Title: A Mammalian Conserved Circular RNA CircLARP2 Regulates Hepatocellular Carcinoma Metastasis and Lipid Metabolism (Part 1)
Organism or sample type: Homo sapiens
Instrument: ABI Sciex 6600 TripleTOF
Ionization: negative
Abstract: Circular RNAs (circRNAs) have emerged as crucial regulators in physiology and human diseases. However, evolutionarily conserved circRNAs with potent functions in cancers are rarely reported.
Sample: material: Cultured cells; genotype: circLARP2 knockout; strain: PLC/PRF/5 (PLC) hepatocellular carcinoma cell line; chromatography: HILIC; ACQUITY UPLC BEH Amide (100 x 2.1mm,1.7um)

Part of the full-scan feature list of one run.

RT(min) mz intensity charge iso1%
10.16 880.5713 4.6e5 1 58
10.16 1580.1693 3.7e5 1 66
10.16 1516.1086 3.1e5 1 131
10.16 766.5767 2.7e5 - -
10.16 1586.1682 2.1e5 - -
10.16 1570.1402 1.9e5 - -
10.18 598.5073 6.1e5 1 32
10.18 780.5791 6.0e5 - -
10.18 688.5314 5.2e5 1 38
10.18 800.5473 5.2e5 - -
10.18 1506.1548 5.1e5 1 67
10.18 832.5145 5.0e5 1 50
10.18 801.5657 4.8e5 - -
10.18 851.6026 4.0e5 - -
10.18 676.4949 3.8e5 1 45
10.18 1554.1494 3.3e5 - -
10.20 1556.1721 6.6e5 1 86
10.20 1655.1518 4.6e5 1 68
10.20 1437.8690 3.1e5 - -
10.20 1542.1271 2.6e5 - -
10.20 1050.6986 2.2e5 - -
10.20 810.5293 1.4e5 - -
10.22 906.5843 4.6e5 1 61
10.23 1605.1390 7.6e5 1 118
10.23 1776.1438 6.0e5 1 93
10.23 231.9321 4.9e5 - -
10.23 1681.1720 4.6e5 1 115
10.23 1631.1513 3.4e5 1 130
10.23 1017.5284 3.3e5 1 37
10.23 1653.1003 3.0e5 1 86
10.23 874.6001 2.7e5 - -
10.23 1629.1259 2.3e5 - -
10.23 1622.1645 1.6e5 1 110
10.23 781.5746 1.4e5 - -
10.25 887.0899 3.4e5 - -
10.25 1659.1511 2.5e5 1 94
10.25 1610.1764 1.8e5 - -
10.25 1608.1606 1.7e5 - -
10.25 1671.1486 1.4e5 - -
10.26 798.5697 9.9e5 1 51
10.26 844.6000 7.3e5 - -
10.26 808.6098 2.3e5 - -
10.26 1259.8060 1.6e5 - -
10.28 758.5845 6.0e5 1 48
10.28 946.5847 3.6e5 - -
10.28 896.5668 3.4e5 1 61
10.28 1596.1636 3.1e5 1 88
10.28 827.5842 2.3e5 - -
10.28 710.5157 1.9e5 - -
10.28 311.0211 1.2e5 - -
10.30 939.6001 4.9e5 1 48
10.30 1611.0879 3.4e5 1 106
10.32 1440.0846 1.1e6 1 103
10.32 958.5215 5.9e5 2 92
10.32 1556.1051 5.7e5 1 109
10.32 740.4895 4.9e5 1 46
10.32 736.5270 3.7e5 - -
10.33 1396.0214 1.0e6 1 104
10.33 774.5703 9.7e5 - -
10.33 1506.0903 7.9e5 1 98
10.33 687.5005 6.5e5 - -
10.33 852.4751 4.8e5 1 55
10.33 303.2340 4.1e5 - -
10.33 1426.0391 3.7e5 1 91
10.33 1540.1118 2.7e5 - -
10.33 1465.0661 2.7e5 - -
10.33 1390.0696 2.6e5 1 90
10.33 1468.0169 2.3e5 - -
10.33 845.6024 2.3e5 - -
10.33 822.5685 2.0e5 - -
10.33 253.2182 1.1e5 - -
10.34 1466.1026 1.2e6 1 89
10.34 436.2847 3.7e5 - -
10.34 1514.0871 2.6e5 1 94
10.34 1416.0804 2.5e5 - -
10.34 1582.1264 2.4e5 1 94
10.34 1600.0958 2.3e5 - -
10.36 1532.1079 6.1e5 1 85
10.36 418.2744 1.7e5 - -
10.38 1422.0375 5.8e5 1 85
10.38 1492.1143 4.9e5 1 109
10.38 1452.0541 3.5e5 - -
10.38 1541.1173 2.3e5 - -
10.38 265.1485 1.1e5 - -
10.39 816.5196 8.4e5 1 61
10.39 688.5318 7.0e5 1 49
10.39 1406.0609 3.4e5 - -
10.39 713.5147 2.3e5 - -
10.39 648.4979 2.0e5 - -
10.41 1498.0661 9.8e5 1 80
10.41 838.5592 8.5e5 1 53
10.41 888.6137 7.5e5 - -
10.41 1454.1174 4.7e5 1 57
10.41 820.5885 4.2e5 - -
10.41 1523.1471 3.5e5 - -
10.41 1501.0885 2.0e5 - -
10.43 846.5509 7.9e5 1 61
10.43 1479.1356 5.3e5 1 126
10.43 1432.0772 4.1e5 1 72
10.43 754.5778 3.9e5 - -
